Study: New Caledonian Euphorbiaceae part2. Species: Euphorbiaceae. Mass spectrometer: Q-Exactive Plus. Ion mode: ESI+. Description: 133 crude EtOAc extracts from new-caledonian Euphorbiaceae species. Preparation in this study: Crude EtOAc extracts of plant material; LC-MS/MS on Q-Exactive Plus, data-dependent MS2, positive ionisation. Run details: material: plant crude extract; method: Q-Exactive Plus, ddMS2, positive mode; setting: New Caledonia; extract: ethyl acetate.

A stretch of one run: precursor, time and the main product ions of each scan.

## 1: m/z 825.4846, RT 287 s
Mass      rel_int
===================
63.9422   26
315.8277  2
504.2800  47
505.2788  3
559.3205  10
587.3163  15
588.3217  3
613.3636  4
618.3587  20
631.3793  12
698.4148  7
797.4855  21
798.4960  7
825.4832  100

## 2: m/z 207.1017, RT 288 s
Mass      rel_int
===================
81.0702   2
105.0702  3
115.9642  26
133.1012  7
133.9746  6
143.0854  2
146.0724  2
161.0960  68
162.0995  5
179.1068  8
184.9690  11
189.0909  100
190.0947  7
207.1014  30

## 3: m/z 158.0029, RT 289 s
Mass      rel_int
===================
55.9351   11
74.9381   10
76.9335   3
78.9975   18
97.0079   32
102.0917  5
106.9922  89
115.9642  24
117.9596  10
125.0026  100
128.9508  12
133.9746  5
135.9454  6
146.9612  4

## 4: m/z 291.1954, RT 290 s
Mass      rel_int
===================
57.0706   100
67.0549   22
81.0705   20
85.0653   93
93.0702   17
95.0496   18
95.0860   16
109.1015  26
119.0858  19
137.0961  28
145.1014  15
163.1117  17
207.1378  19
291.1947  17

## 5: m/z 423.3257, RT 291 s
Mass      rel_int
===================
85.0653   100
95.0860   76
107.0859  72
109.1015  74
119.0859  56
121.1014  89
133.1013  86
135.1169  65
147.1168  86
159.1168  61
161.1324  55
173.1326  57
175.1479  57
203.1430  65

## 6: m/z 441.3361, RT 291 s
Mass      rel_int
===================
85.0653   100
95.0859   80
107.0858  71
109.1015  88
119.0857  54
121.1014  83
123.1170  62
133.1012  68
135.1169  85
147.1168  58
175.1480  81
177.1636  57
203.1430  69
423.3258  56

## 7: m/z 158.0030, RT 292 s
Mass      rel_int
===================
55.9351   10
74.9381   11
76.9335   4
78.9976   18
97.0080   30
102.0917  4
106.9923  91
115.9643  27
117.9597  12
125.0027  100
128.9509  12
133.9746  5
135.9454  6
146.9612  3

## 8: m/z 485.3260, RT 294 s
Mass      rel_int
===================
81.0704   20
95.0859   52
107.0858  28
109.1014  30
119.0858  21
121.1013  24
133.1012  26
147.1169  25
161.1324  23
175.1481  29
203.1431  20
249.1479  25
467.3157  40
485.3275  100

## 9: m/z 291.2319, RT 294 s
Mass      rel_int
===================
81.0704   45
95.0859   78
107.0859  24
109.1014  47
121.1012  32
123.1171  31
133.1012  26
135.1168  30
137.1327  20
147.1169  21
149.1324  35
175.1480  19
189.1638  17
245.2262  100

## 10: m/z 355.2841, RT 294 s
Mass      rel_int
===================
55.0550   30
57.0706   57
67.0548   46
69.0705   65
71.0861   54
81.0704   100
83.0860   55
85.1016   23
93.0704   18
95.0859   84
97.1016   38
107.0856  19
109.1014  50
123.1168  20

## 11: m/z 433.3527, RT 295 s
Mass      rel_int
===================
57.0706   35
63.9378   45
67.0548   44
69.0704   43
71.0861   37
81.0704   81
83.0862   31
93.0704   40
95.0859   100
107.0858  39
109.1015  38
121.1014  68
135.1171  40
361.3089  27

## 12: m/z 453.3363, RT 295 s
Mass      rel_int
===================
64.0958   55
95.0859   75
107.0857  58
109.1013  56
119.0857  57
121.1012  56
133.1011  76
147.1164  58
151.0751  100
159.0761  71
159.1165  53
161.1322  49
173.1324  44
175.1480  43

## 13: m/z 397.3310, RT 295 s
Mass      rel_int
===================
57.0705   41
67.0548   50
69.0704   42
71.0860   35
79.0547   21
81.0703   93
83.0859   26
85.1016   27
93.0702   43
95.0858   100
107.0858  33
109.1013  40
121.1012  47
135.1167  35

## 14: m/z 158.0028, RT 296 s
Mass      rel_int
===================
55.9350   9
74.9380   11
76.9334   4
78.9975   19
92.9484   3
97.0079   32
102.0916  4
106.9921  94
115.9642  29
117.9596  13
125.0025  100
128.9506  11
133.9744  5
135.9452  6

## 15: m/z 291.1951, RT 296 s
Mass      rel_int
===================
64.0889   20
71.0861   100
81.0704   18
93.0702   18
95.0494   20
95.0859   30
99.0807   82
107.0856  23
151.1116  30
175.1115  22
177.0909  18
193.1219  36
245.1895  20
291.1953  48

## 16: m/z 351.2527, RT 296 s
Mass      rel_int
===================
81.0703   47
93.0703   41
95.0859   34
105.0699  33
107.0858  37
119.0855  45
121.1012  43
133.1012  60
135.1167  49
147.1167  100
149.1324  57
159.1166  32
161.1324  63
259.2054  86

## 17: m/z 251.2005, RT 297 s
Mass      rel_int
===================
55.0549   6
67.0548   94
69.0705   9
79.0547   8
81.0703   100
93.0702   18
95.0859   66
107.0858  14
109.1014  44
121.1013  18
123.1169  25
135.1169  19
149.1325  9
159.1168  8

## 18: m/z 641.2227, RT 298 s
Mass      rel_int
===================
71.0497   5
379.0807  7
393.0967  36
453.1327  9
457.1635  4
471.1436  12
485.1590  63
486.1607  10
503.1696  71
504.1734  10
531.1623  4
545.1794  29
563.1909  100
564.1924  13

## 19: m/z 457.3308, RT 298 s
Mass      rel_int
===================
71.0497   64
81.0703   59
85.0653   50
95.0859   100
107.0858  46
109.1015  55
119.0856  62
121.1012  60
123.1167  61
133.1011  57
135.1166  53
161.1322  52
175.1481  57
187.1479  55

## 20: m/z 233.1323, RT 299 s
Mass      rel_int
===================
91.0546   100
92.0578   4
105.0701  5
115.0543  1
117.0700  7
129.0698  50
130.0730  3
155.0853  15
167.0856  3
191.0852  3
204.0930  1
205.1008  6
218.1088  2
233.1323  16

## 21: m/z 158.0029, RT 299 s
Mass      rel_int
===================
55.9351   10
74.9381   12
76.9335   5
78.9976   17
92.9485   4
97.0080   31
102.0917  5
106.9923  91
115.9643  31
117.9597  14
125.0026  100
128.9508  11
133.9747  5
135.9453  5

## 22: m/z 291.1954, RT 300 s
Mass      rel_int
===================
79.0547   68
81.0704   83
93.0705   74
105.0704  62
107.0859  54
117.0700  54
119.0857  99
131.0853  54
133.1013  64
135.0805  73
145.1011  91
147.0804  100
161.0963  59
273.1842  67

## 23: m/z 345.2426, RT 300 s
Mass      rel_int
===================
81.0704   53
93.0704   56
95.0859   100
107.0859  79
109.1014  99
119.0857  65
121.1014  99
123.1170  73
133.1013  49
135.1167  84
145.1013  53
159.1168  48
211.1479  37
267.2106  84

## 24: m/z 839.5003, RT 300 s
Mass      rel_int
===================
309.1900  3
472.2886  4
518.2949  48
519.2981  6
573.3364  11
601.3313  12
627.3844  6
632.3735  23
633.3788  4
645.3930  12
712.4365  11
811.5035  24
812.5083  6
839.4994  100

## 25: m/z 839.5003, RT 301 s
Mass      rel_int
===================
518.2946  65
519.2982  24
573.3380  14
574.3403  7
601.3317  15
602.3342  12
632.3751  29
633.3765  16
645.3939  17
646.3988  9
712.4390  13
811.5051  26
812.5084  23
839.4999  100

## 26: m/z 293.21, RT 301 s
Mass      rel_int
===================
67.0549   45
71.0861   62
81.0704   54
95.0496   62
95.0860   64
99.0808   34
107.0858  37
109.1015  43
137.0965  38
141.0909  41
149.0959  33
151.1118  85
163.1120  35
293.2101  100

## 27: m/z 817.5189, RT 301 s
Mass      rel_int
===================
84.0811   2
100.0398  2
100.1124  100
101.1157  3
128.1071  5
129.0660  2
156.1019  3
225.1238  2
256.1655  12
308.1967  12
336.1913  7
407.2657  12
435.2574  3
436.2559  2

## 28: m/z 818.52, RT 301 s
Mass      rel_int
===================
84.0811   3
100.1125  100
101.1157  8
128.1071  4
129.0660  2
156.1020  3
225.1235  2
256.1656  10
308.1969  11
309.2002  3
336.1909  6
407.2661  9
408.2691  4
435.2569  3

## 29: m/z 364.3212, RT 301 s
Mass      rel_int
===================
57.0706   2
70.0658   2
86.0606   2
88.0762   7
91.0547   100
92.0579   2
102.0918  4
118.0865  5
242.2479  13
254.2477  3
256.2635  51
257.2667  4
272.2583  34
364.3210  28

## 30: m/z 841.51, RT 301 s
Mass      rel_int
===================
518.2952  44
519.2980  68
520.3001  16
574.3412  17
602.3348  22
628.3892  12
632.3746  12
633.3773  36
634.3797  14
646.3967  20
713.4406  18
812.5086  45
813.5106  23
841.5055  100

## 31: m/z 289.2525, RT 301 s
Mass      rel_int
===================
81.0704   31
93.0703   16
95.0859   38
107.0858  25
109.1015  28
121.1014  19
123.1170  26
135.1169  16
149.1325  46
161.1323  12
163.1481  100
175.1482  13
271.2417  12
289.2521  15

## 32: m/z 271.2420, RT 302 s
Mass      rel_int
===================
81.0704   26
95.0860   47
107.0858  25
109.1015  85
121.1014  31
133.1013  18
147.1169  22
149.1325  38
161.1324  30
163.1481  49
175.1482  38
201.1638  26
215.1794  32
271.2419  100

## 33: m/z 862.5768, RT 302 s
Mass      rel_int
===================
100.1125  100
101.1157  3
128.1072  4
129.0660  2
156.1019  4
225.1239  2
256.1656  20
308.1968  8
335.2072  2
336.1917  6
383.2639  2
407.2661  15
435.2583  8
436.2579  2

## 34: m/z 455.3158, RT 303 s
Mass      rel_int
===================
95.0860   98
107.0858  87
109.1015  90
119.0858  69
121.1014  100
133.1015  87
135.1167  59
145.1012  59
147.1167  80
159.1170  61
161.1323  61
187.1481  67
189.1638  63
205.1588  79

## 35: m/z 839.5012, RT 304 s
Mass      rel_int
===================
372.2267  2
395.2311  2
518.2952  46
519.2969  3
544.3141  2
573.3361  13
601.3303  13
627.3847  8
632.3748  19
645.3925  12
712.4290  11
811.5035  24
812.5108  4
839.4993  100

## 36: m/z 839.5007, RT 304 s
Mass      rel_int
===================
518.2950  70
519.2973  29
573.3387  16
601.3316  21
602.3405  9
632.3744  31
633.3744  17
645.3970  15
646.3984  11
712.4373  14
713.4410  10
811.5037  30
812.5087  30
839.5000  100

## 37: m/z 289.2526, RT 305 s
Mass      rel_int
===================
69.0706   11
81.0704   27
93.0705   14
95.0860   29
107.0859  22
109.1017  17
121.1016  15
123.1170  22
133.1011  11
135.1168  13
149.1326  42
163.1481  100
175.1482  11
271.2421  10

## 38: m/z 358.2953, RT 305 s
Mass      rel_int
===================
57.0706   7
60.0451   100
67.0549   11
69.0705   10
74.0607   9
81.0705   16
83.0860   9
93.0704   8
95.0860   18
102.0553  23
107.0859  8
109.1014  9
262.2527  11
280.2634  9

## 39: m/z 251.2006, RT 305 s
Mass      rel_int
===================
67.0549   85
79.0548   18
81.0704   100
93.0704   32
95.0860   60
107.0859  34
109.1015  26
121.1014  44
123.1170  19
131.0859  13
135.1169  29
145.1012  12
149.0963  15
163.1117  14

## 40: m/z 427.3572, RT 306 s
Mass      rel_int
===================
81.0705   74
95.0860   100
107.0860  33
109.1015  49
119.0858  29
121.1014  41
123.1170  39
135.1169  37
137.1325  69
145.1012  31
147.1166  32
149.1323  27
159.1166  32
173.1327  30

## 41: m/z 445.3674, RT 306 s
Mass      rel_int
===================
81.0704   56
95.0859   100
105.0701  44
107.0859  52
109.1014  58
119.0858  47
121.1013  67
133.1012  48
135.1169  56
147.1167  44
161.1325  57
163.1482  44
191.1788  48
201.1633  58

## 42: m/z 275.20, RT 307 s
Mass      rel_int
===================
69.0705   23
81.0704   39
91.0547   25
93.0703   26
95.0859   30
105.0702  47
107.0858  26
119.0857  44
131.0856  30
133.1013  55
145.1012  26
147.1169  60
159.1169  21
275.2005  100

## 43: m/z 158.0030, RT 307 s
Mass      rel_int
===================
55.9351   8
74.9381   11
76.9335   5
78.9975   17
92.9485   4
97.0080   31
102.0917  5
106.9922  89
115.9643  31
117.9597  13
125.0026  100
128.9509  10
133.9747  5
135.9453  4

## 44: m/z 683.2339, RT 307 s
Mass      rel_int
===================
455.1364  14
459.1456  15
487.1359  35
503.1707  15
505.1494  20
513.1534  18
531.1646  41
545.1808  24
547.1595  100
549.1750  27
563.1909  56
573.1732  16
581.2003  23
591.1856  19

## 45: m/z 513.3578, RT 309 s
Mass      rel_int
===================
63.9799   71
95.0858   63
107.0859  70
119.0856  62
121.1013  82
133.1012  100
135.1166  59
145.1011  60
147.1167  64
161.1324  47
173.1326  51
175.1483  57
187.1478  49
513.3600  53

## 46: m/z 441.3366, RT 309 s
Mass      rel_int
===================
81.0704   67
95.0859   100
107.0859  21
109.1015  56
119.0856  19
121.1014  27
123.1169  45
133.1011  18
135.1169  22
137.1325  83
145.1010  19
147.1170  18
159.1165  19
161.1322  20

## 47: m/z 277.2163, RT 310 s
Mass      rel_int
===================
67.0548   45
69.0705   26
79.0547   50
81.0704   65
93.0703   100
95.0859   50
107.0858  69
109.1015  27
119.0858  26
121.1013  76
133.1014  26
135.1169  73
149.1324  44
277.2161  33

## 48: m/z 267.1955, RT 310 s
Mass      rel_int
===================
55.0549   13
67.0548   16
71.0862   100
79.0546   11
81.0703   17
83.0860   11
91.0546   10
93.0704   18
95.0859   13
99.0808   43
109.1013  14
119.0857  13
133.1014  14
151.1118  19

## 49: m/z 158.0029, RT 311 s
Mass      rel_int
===================
55.9351   8
74.9381   12
76.9336   5
78.9976   17
92.9486   4
97.0080   31
102.0917  5
106.9923  89
115.9643  30
117.9597  14
125.0027  100
128.9509  10
133.9747  5
135.9455  5

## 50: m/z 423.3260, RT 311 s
Mass      rel_int
===================
81.0704   62
95.0860   94
107.0858  58
109.1015  86
119.0859  72
121.1014  69
133.1012  100
135.1168  53
145.1012  65
147.1167  65
159.1169  70
161.1325  58
173.1327  62
187.1480  70

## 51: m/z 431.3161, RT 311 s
Mass      rel_int
===================
85.0653   100
95.0861   59
107.0859  33
111.0809  59
119.0857  42
121.1012  42
133.1013  37
135.1171  42
139.0756  55
159.1165  34
187.1475  35
199.1488  34
213.1643  34
395.2938  41

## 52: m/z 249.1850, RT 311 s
Mass      rel_int
===================
71.0861   100
73.0290   48
81.0704   21
93.0703   27
95.0859   20
99.0808   57
105.0702  60
119.0858  35
133.1013  25
135.0806  19
145.1012  36
151.1118  55
167.1065  32
249.1848  43

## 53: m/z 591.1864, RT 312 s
Mass      rel_int
===================
63.8870   34
427.0797  11
429.0954  13
441.0973  10
443.0667  71
454.1051  19
455.1082  9
457.0911  100
458.0957  11
459.1089  11
472.1153  52
483.1070  9
487.1387  76
488.1418  15

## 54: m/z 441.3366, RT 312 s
Mass      rel_int
===================
63.8844   30
81.0704   66
95.0859   100
107.0858  29
109.1014  55
119.0856  26
121.1013  32
123.1170  43
133.1011  25
135.1168  24
137.1325  79
159.1167  24
173.1327  24
187.1482  22

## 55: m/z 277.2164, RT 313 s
Mass      rel_int
===================
67.0548   29
69.0705   19
79.0548   42
81.0704   52
83.0861   14
93.0703   96
95.0859   39
107.0858  67
109.1015  16
121.1013  77
133.1013  18
135.1168  100
149.1324  41
277.2161  28

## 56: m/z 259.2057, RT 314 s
Mass      rel_int
===================
105.0702  20
117.0701  36
129.0701  17
131.0856  36
133.1013  47
143.0856  14
145.1012  14
157.1013  12
159.1169  100
171.1167  29
173.1325  71
185.1325  39
199.1482  22
259.2055  14

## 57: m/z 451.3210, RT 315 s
Mass      rel_int
===================
95.0859   88
107.0859  100
109.1015  72
119.0858  91
121.1015  88
133.1014  85
145.1015  65
147.1170  72
159.1169  73
161.1325  64
173.1324  63
185.1326  65
187.1481  88
215.1793  60

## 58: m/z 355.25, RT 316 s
Mass      rel_int
===================
67.0548   72
69.0705   47
79.0546   35
81.0704   100
93.0704   57
95.0859   94
107.0859  40
109.1014  52
119.0857  47
121.1014  63
123.1170  34
135.1168  34
137.0961  71
139.1118  62

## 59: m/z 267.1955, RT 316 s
Mass      rel_int
===================
55.0549   24
67.0548   58
69.0705   53
79.0548   29
81.0704   100
83.0860   29
93.0704   51
95.0859   53
97.0652   24
107.0857  32
109.0651  90
119.0856  32
121.1013  27
133.1014  38

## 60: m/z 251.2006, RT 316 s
Mass      rel_int
===================
67.0548   83
79.0548   21
81.0704   100
93.0703   31
95.0859   57
107.0857  25
109.1015  33
121.1013  37
123.1172  17
135.1169  28
149.0954  14
149.1325  11
159.1167  11
163.1116  11

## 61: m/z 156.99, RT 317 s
Mass      rel_int
===================
64.0082   2
69.0704   2
74.9381   32
78.9976   7
92.9485   10
97.0080   13
106.9923  37
110.0715  2
113.9639  1
115.9643  100
116.9725  2
125.0027  42
133.9747  18
142.0779  2

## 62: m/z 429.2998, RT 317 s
Mass      rel_int
===================
85.0652   33
95.0859   100
107.0858  38
109.1015  38
119.0856  35
121.1012  32
123.0807  47
137.1326  54
139.1117  39
145.1012  39
187.1482  90
201.1635  45
205.1586  52
229.1586  69

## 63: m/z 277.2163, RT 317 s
Mass      rel_int
===================
67.0548   29
69.0705   16
79.0547   57
81.0704   42
83.0860   15
93.0703   100
95.0859   38
107.0858  73
109.1015  18
121.1013  73
133.1012  17
135.1168  82
149.1324  45
277.2159  23

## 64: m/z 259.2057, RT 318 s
Mass      rel_int
===================
105.0702  23
117.0701  35
129.0701  17
131.0856  34
133.1013  44
143.0854  18
147.1169  15
159.1168  100
171.1167  26
173.1325  67
185.1324  41
199.1483  22
241.1946  16
259.2054  16

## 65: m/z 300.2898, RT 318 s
Mass      rel_int
===================
57.0706   17
58.0658   36
67.0548   1
69.0706   1
71.0861   11
81.0704   1
85.1017   7
95.0860   2
102.0552  1
104.0709  62
252.2689  1
264.2678  1
282.2802  3
300.2895  100

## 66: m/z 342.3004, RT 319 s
Mass      rel_int
===================
60.0451   100
67.0549   7
69.0704   9
81.0704   14
83.0860   7
88.0762   67
93.0703   6
95.0859   16
107.0858  6
109.1015  9
121.1010  6
240.2321  9
280.2636  13
298.2740  9

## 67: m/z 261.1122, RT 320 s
Mass      rel_int
===================
81.0703   5
93.0702   6
95.0860   5
107.0859  6
121.1014  6
135.1169  4
197.0963  6
215.1068  19
215.1793  11
225.0909  27
228.0785  6
243.1015  100
244.1050  9
261.1108  40

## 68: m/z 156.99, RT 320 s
Mass      rel_int
===================
72.9377   1
74.9381   32
78.9975   7
92.9485   10
97.0080   11
106.9923  32
110.0716  2
113.9637  1
115.9643  100
116.9730  2
125.0026  38
133.9747  19
142.0780  2
156.9908  1

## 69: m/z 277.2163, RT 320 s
Mass      rel_int
===================
55.0550   14
67.0549   28
69.0705   18
79.0548   57
81.0704   38
93.0703   100
95.0860   29
107.0858  63
109.1015  18
119.0857  13
121.1014  61
133.1012  15
135.1169  59
149.1324  28

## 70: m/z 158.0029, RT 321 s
Mass      rel_int
===================
55.9351   7
74.9381   17
76.9335   6
78.9976   17
92.9486   4
97.0079   33
102.0917  6
106.9922  93
115.9643  39
117.9596  17
125.0026  100
128.9508  9
133.9747  7
135.9454  4

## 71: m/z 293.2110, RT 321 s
Mass      rel_int
===================
57.0706   10
63.9505   11
67.0549   16
69.0341   21
71.0861   11
81.0704   21
93.0703   15
95.0495   34
95.0859   20
107.0858  10
149.0961  11
151.1118  59
163.1117  12
293.2110  100

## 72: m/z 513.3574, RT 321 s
Mass      rel_int
===================
95.0859   80
107.0859  74
109.1013  60
119.0857  69
121.1013  89
133.1013  100
135.1169  58
145.1013  64
147.1168  74
161.1324  69
175.1481  72
189.1637  58
201.1639  66
513.3607  68

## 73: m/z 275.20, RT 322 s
Mass      rel_int
===================
67.0549   38
69.0342   100
81.0704   57
91.0547   64
93.0704   46
95.0860   44
105.0703  86
107.0859  31
119.0859  73
131.0857  38
133.1013  91
145.1013  34
147.1170  57
275.2006  78

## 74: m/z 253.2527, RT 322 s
Mass      rel_int
===================
55.0549   12
57.0706   83
67.0549   28
69.0706   14
71.0862   100
81.0704   55
83.0861   13
85.1017   25
95.0860   49
97.1016   11
109.1015  20
123.1170  16
141.1276  13
155.1433  7

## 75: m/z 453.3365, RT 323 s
Mass      rel_int
===================
81.0704   56
95.0860   80
107.0857  100
109.1016  65
119.0858  81
121.1014  96
133.1016  75
147.1168  88
159.1167  70
161.1325  70
173.1323  77
175.1479  69
187.1484  80
201.1637  67

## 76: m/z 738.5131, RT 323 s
Mass      rel_int
===================
58.0658   68
63.9885   8
86.0606   42
86.0968   15
100.1125  47
114.0553  100
128.1071  53
156.1020  42
182.1178  9
185.1648  18
197.1285  18
295.2017  20
326.2436  13
411.2966  23

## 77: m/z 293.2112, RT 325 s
Mass      rel_int
===================
55.0550   30
67.0549   34
69.0705   27
79.0547   29
81.0704   54
91.0546   27
93.0703   36
95.0496   29
95.0859   42
105.0702  32
107.0858  58
133.1012  30
275.2007  28
293.2109  100

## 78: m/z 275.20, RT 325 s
Mass      rel_int
===================
67.0549   26
81.0705   35
91.0547   47
93.0704   28
95.0860   26
105.0703  82
107.0860  28
119.0858  65
131.0858  23
133.1014  100
145.1013  34
147.1169  77
159.1169  24
275.2006  92

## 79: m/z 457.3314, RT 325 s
Mass      rel_int
===================
81.0704   57
85.0654   100
95.0859   97
107.0859  75
109.1015  74
119.0858  65
121.1013  80
133.1015  74
135.1171  67
145.1014  69
147.1168  79
161.1325  59
173.1331  53
187.1481  85

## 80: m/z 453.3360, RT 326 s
Mass      rel_int
===================
81.0703   65
95.0860   86
107.0858  90
109.1015  76
119.0858  77
121.1014  89
133.1013  77
135.1169  61
145.1013  62
147.1167  71
159.1169  100
173.1325  69
187.1480  72
201.1635  74

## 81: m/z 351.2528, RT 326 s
Mass      rel_int
===================
67.0549   50
71.0861   100
79.0548   39
81.0704   65
91.0546   32
93.0703   76
95.0859   56
99.0808   55
105.0702  32
107.0858  50
121.1013  33
135.1168  39
151.1116  33
179.1429  54

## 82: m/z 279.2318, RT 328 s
Mass      rel_int
===================
57.0706   36
67.0548   73
69.0705   22
71.0861   22
81.0704   100
91.0546   35
93.0702   29
95.0859   84
107.0858  23
109.1014  35
121.1012  24
135.1168  20
191.0853  29
261.0906  59

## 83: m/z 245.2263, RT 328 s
Mass      rel_int
===================
81.0704   61
95.0859   82
97.1015   37
107.0858  51
109.1014  55
121.1012  50
123.1169  36
135.1168  89
149.1324  100
161.1324  33
163.1479  51
175.1479  36
189.1635  42
245.2262  64

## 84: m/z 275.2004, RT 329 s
Mass      rel_int
===================
67.0549   30
81.0704   60
91.0546   61
93.0703   33
95.0859   35
105.0702  90
107.0859  32
119.0857  80
133.1012  100
145.1011  35
147.1168  66
159.1167  27
219.1739  29
275.2002  88

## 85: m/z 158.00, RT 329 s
Mass      rel_int
===================
55.9351   7
74.9380   16
76.9334   6
78.9975   15
92.9485   5
97.0079   29
102.0916  6
106.9922  85
115.9642  42
117.9596  18
125.0025  100
128.9507  7
133.9746  8
135.9454  3

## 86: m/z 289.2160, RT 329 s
Mass      rel_int
===================
93.0702   19
95.0858   49
107.0857  32
109.1014  38
121.1012  53
123.1170  22
133.1011  22
135.1167  66
147.1166  28
149.1325  27
173.1324  22
187.1479  25
243.2104  100
289.2154  26

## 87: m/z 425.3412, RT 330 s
Mass      rel_int
===================
95.0859   100
107.0858  71
109.1014  79
119.0857  56
121.1013  73
133.1011  64
135.1169  59
145.1012  56
147.1167  75
149.1323  54
159.1166  70
161.1325  76
173.1323  55
175.1479  53

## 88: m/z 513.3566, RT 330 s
Mass      rel_int
===================
81.0704   56
95.0858   93
107.0858  67
109.1015  67
119.0858  51
121.1012  64
135.1168  48
145.1012  59
147.1167  46
159.1169  58
187.1478  74
189.1635  52
201.1636  95
513.3585  100

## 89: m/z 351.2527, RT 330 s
Mass      rel_int
===================
67.0548   52
69.0704   36
71.0861   100
79.0547   41
81.0704   60
91.0546   33
93.0702   64
95.0858   49
99.0808   58
105.0701  32
107.0858  40
119.0856  34
133.1012  27
151.1116  40

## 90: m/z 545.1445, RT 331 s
Mass      rel_int
===================
414.0722  10
427.0796  28
428.0870  9
429.0996  25
441.0979  16
444.0823  14
445.0909  33
455.0745  10
456.0828  24
459.1069  100
460.1122  23
470.1008  25
471.1063  42
487.1019  68

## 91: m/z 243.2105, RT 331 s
Mass      rel_int
===================
81.0703   36
95.0858   55
105.0701  21
109.1013  22
119.0856  27
121.1012  23
133.1011  26
135.1166  24
147.1166  36
149.1324  21
161.1323  32
173.1323  30
187.1479  34
243.2104  100
